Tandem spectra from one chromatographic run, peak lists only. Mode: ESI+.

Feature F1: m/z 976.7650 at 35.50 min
mz,intensity
974.139,9
973.997,27
973.920,15
867.394,6
842.859,6
842.170,10
797.453,7
794.685,6
680.957,6
645.882,11
597.493,6
529.567,6
480.742,6
448.529,15
368.893,6
314.052,7
310.280,13
309.278,100
284.954,6
284.078,9
281.247,36
273.818,71

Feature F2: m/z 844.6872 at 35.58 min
mz,intensity
827.630,7
806.114,4
701.229,4
682.630,32
645.857,6
622.090,4
586.410,4
573.478,5
545.808,4
523.445,4
517.320,4
502.026,4
448.516,8
437.653,4
310.281,17
309.278,100
307.263,6
282.249,9
281.247,64
273.818,39
266.084,6
264.104,5

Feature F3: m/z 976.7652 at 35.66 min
mz,intensity
973.989,34
973.647,6
972.635,6
878.101,6
842.056,12
816.625,7
806.117,7
742.642,6
727.813,6
652.007,10
645.863,9
448.518,11
441.804,6
441.307,6
353.306,7
310.282,12
309.278,100
284.077,11
281.247,47
273.818,63
266.158,7
264.103,10

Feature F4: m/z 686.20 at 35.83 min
mz,intensity
431.084,44
430.088,100
429.087,72
361.024,12
360.027,24
359.027,34
357.065,5
356.068,12
355.068,20
273.818,11
204.148,9

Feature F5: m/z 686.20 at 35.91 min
mz,intensity
431.084,44
430.087,100
429.087,75
361.023,12
360.027,24
359.027,34
357.064,6
356.068,13
355.068,18
273.817,10
268.977,3
204.149,8

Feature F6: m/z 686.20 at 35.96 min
mz,intensity
431.085,39
430.088,100
429.087,74
361.024,11
360.027,22
359.027,32
357.066,5
356.069,13
355.069,20
273.817,9
268.977,4
204.148,7

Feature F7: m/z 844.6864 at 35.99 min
mz,intensity
842.059,5
827.629,7
806.131,4
719.768,4
682.631,30
648.319,4
645.896,8
589.409,4
448.538,7
414.939,4
327.791,4
310.280,16
309.278,100
307.261,4
284.077,6
283.261,5
282.249,6
281.246,61
273.818,35
266.300,4
266.038,4
264.103,5

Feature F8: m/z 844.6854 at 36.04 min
mz,intensity
842.047,5
827.630,8
816.582,4
806.118,4
727.621,4
682.632,36
651.980,5
645.898,8
551.503,4
438.336,4
422.017,4
420.169,4
418.321,4
310.281,9
309.278,100
284.078,8
283.264,8
282.251,5
281.247,74
273.818,37
252.305,7
238.886,4

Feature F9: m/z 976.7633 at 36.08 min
mz,intensity
974.035,5
973.942,21
973.707,6
833.974,7
806.116,7
741.942,5
688.390,5
651.041,6
645.891,15
628.662,6
581.941,6
448.534,11
436.251,6
366.052,6
362.251,5
310.281,12
309.278,100
299.028,6
284.078,14
282.250,5
281.247,45
273.818,58

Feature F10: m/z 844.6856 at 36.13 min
mz,intensity
829.162,3
827.633,5
806.126,4
767.633,3
682.631,32
652.009,3
645.896,8
604.405,3
579.740,3
571.118,3
448.536,6
441.327,4
327.900,3
310.281,10
309.278,100
307.264,6
284.078,6
283.262,8
282.251,6
281.247,61
273.818,32
264.102,5

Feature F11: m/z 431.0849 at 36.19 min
mz,intensity
384.038,3
383.042,3
362.024,4
361.024,100
360.027,64
359.027,36
343.012,3
284.077,3
273.817,5
273.051,5
204.145,13

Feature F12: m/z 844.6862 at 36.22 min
mz,intensity
827.629,7
807.393,3
791.023,4
702.168,3
682.630,30
645.918,7
640.786,3
547.875,4
510.528,3
310.281,14
309.277,100
284.077,7
283.262,7
282.249,7
281.246,69
273.817,36
266.297,3
266.143,3
266.085,3
264.103,5
252.312,5
250.212,3

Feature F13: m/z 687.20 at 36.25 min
mz,intensity
432.084,19
431.084,100
430.087,44
429.087,51
362.024,3
361.024,24
360.027,15
359.027,23
357.065,13
356.068,8
355.068,15
309.277,5
273.817,8
255.231,3
204.145,6

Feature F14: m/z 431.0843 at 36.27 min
mz,intensity
384.038,3
361.024,100
360.027,63
359.027,36
344.992,3
343.012,4
273.817,14
204.143,11

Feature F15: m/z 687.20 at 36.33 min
mz,intensity
432.084,19
431.085,100
430.088,43
429.087,48
362.024,4
361.024,23
360.027,14
359.027,24
357.065,14
356.069,9
355.068,14
273.817,8
204.143,5

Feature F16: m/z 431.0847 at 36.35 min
mz,intensity
384.040,5
383.043,3
361.024,100
360.027,64
359.027,36
343.012,5
273.817,12
204.141,11

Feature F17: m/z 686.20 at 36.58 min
mz,intensity
431.085,35
430.088,100
429.087,73
361.024,11
360.027,25
359.027,34
357.066,5
356.069,14
355.069,19
273.818,4
268.977,3
204.143,3

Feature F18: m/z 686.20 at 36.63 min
mz,intensity
431.085,35
430.088,100
429.087,74
361.024,9
360.028,25
359.027,37
357.065,5
356.069,15
355.069,20
273.818,4
268.978,3
239.095,3

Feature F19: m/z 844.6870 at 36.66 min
mz,intensity
842.168,4
834.748,4
827.636,6
788.956,4
682.631,30
645.854,5
645.814,4
573.485,4
550.342,4
448.508,4
418.329,4
334.893,4
310.281,10
309.278,100
307.263,4
284.079,5
283.262,4
282.251,6
281.916,3
281.247,69
273.818,35
264.103,5

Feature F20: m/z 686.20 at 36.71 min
mz,intensity
431.085,35
430.087,100
429.087,74
361.024,11
360.027,26
359.027,36
357.065,4
356.069,14
355.069,19
299.061,3
273.817,3
268.978,4

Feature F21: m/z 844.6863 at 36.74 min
mz,intensity
827.631,5
806.119,4
789.034,4
682.631,37
652.045,4
645.833,7
637.048,4
616.872,4
564.451,4
453.061,4
448.498,6
334.997,4
310.281,14
309.278,100
284.078,6
283.262,10
282.249,6
281.247,69
273.818,36
266.136,4
264.102,5
252.280,4

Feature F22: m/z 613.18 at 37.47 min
mz,intensity
580.122,3
579.122,4
375.075,3
373.094,4
358.065,35
357.066,100
356.069,58
355.068,59
301.057,5
300.060,4
299.061,6
287.005,5
286.008,4
285.008,7
268.977,4
239.094,6
204.145,4

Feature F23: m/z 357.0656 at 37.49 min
mz,intensity
341.034,5
340.038,3
310.021,4
305.015,7
304.018,4
288.004,16
287.005,100
286.008,62
285.008,46
273.817,12
271.973,6
270.974,37
269.976,21
268.977,18
204.146,11

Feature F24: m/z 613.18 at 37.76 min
mz,intensity
579.123,4
375.076,3
373.094,4
358.066,22
357.066,100
356.069,53
355.069,58
301.057,5
299.061,6
287.005,5
286.008,3
285.009,7
273.818,3
268.978,3
239.094,5

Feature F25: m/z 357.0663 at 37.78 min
mz,intensity
341.035,4
310.021,4
305.016,7
304.019,5
303.018,3
288.005,9
287.005,100
286.008,58
285.009,46
273.818,10
271.973,4
270.974,38
269.977,21
268.977,20
204.152,8

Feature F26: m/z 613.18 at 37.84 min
mz,intensity
579.122,4
373.094,4
358.066,13
357.066,100
356.070,43
355.069,58
301.057,5
299.061,5
287.005,5
285.009,6
268.978,3
239.094,5

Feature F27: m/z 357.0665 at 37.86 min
mz,intensity
341.034,7
310.021,3
305.016,7
304.019,4
288.004,4
287.005,100
286.009,55
285.009,43
273.818,10
270.974,39
269.977,23
268.978,18
204.152,8

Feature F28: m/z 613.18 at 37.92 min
mz,intensity
578.125,3
374.080,4
373.083,4
372.100,5
371.100,4
358.066,7
357.066,65
356.069,100
355.069,89
301.057,3
300.060,4
299.061,8
287.005,4
286.008,4
285.009,9
268.978,4
239.094,7

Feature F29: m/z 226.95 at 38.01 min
mz,intensity
204.232,5
204.148,25
204.063,4
199.181,16
192.195,3
182.154,32
158.964,100
90.977,76
70.991,3

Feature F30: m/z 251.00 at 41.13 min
mz,intensity
204.151,17
174.992,100
98.984,78

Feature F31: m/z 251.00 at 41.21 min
mz,intensity
204.148,19
204.064,3
174.992,100
98.984,78

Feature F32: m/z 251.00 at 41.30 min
mz,intensity
204.148,18
204.064,3
174.992,100
98.984,77

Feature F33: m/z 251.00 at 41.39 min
mz,intensity
204.236,4
204.150,17
204.065,4
174.992,100
98.984,71

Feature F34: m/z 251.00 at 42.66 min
mz,intensity
204.156,15
204.072,4
174.992,100
98.984,70

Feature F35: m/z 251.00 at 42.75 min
mz,intensity
204.243,3
204.157,17
204.073,3
174.992,100
98.984,70

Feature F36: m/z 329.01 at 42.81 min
mz,intensity
273.818,10
252.997,100
252.003,6
251.000,58
204.157,8
176.989,15
174.992,33
98.984,15

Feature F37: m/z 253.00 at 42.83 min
mz,intensity
246.830,3
204.241,5
204.157,32
204.073,6
176.989,61
175.996,4
174.992,63
157.957,3
98.984,100
70.935,4
66.069,3
63.074,3

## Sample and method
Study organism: Bacteria
MS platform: LTQ Orbitrap
Material: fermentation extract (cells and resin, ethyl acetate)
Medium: ISP-2 broth with sea salt
Method: LTQ Orbitrap positive mode
Strain: isolate KP011
Project: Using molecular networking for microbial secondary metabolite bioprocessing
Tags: Actinomycetes, Bacillus
Accession: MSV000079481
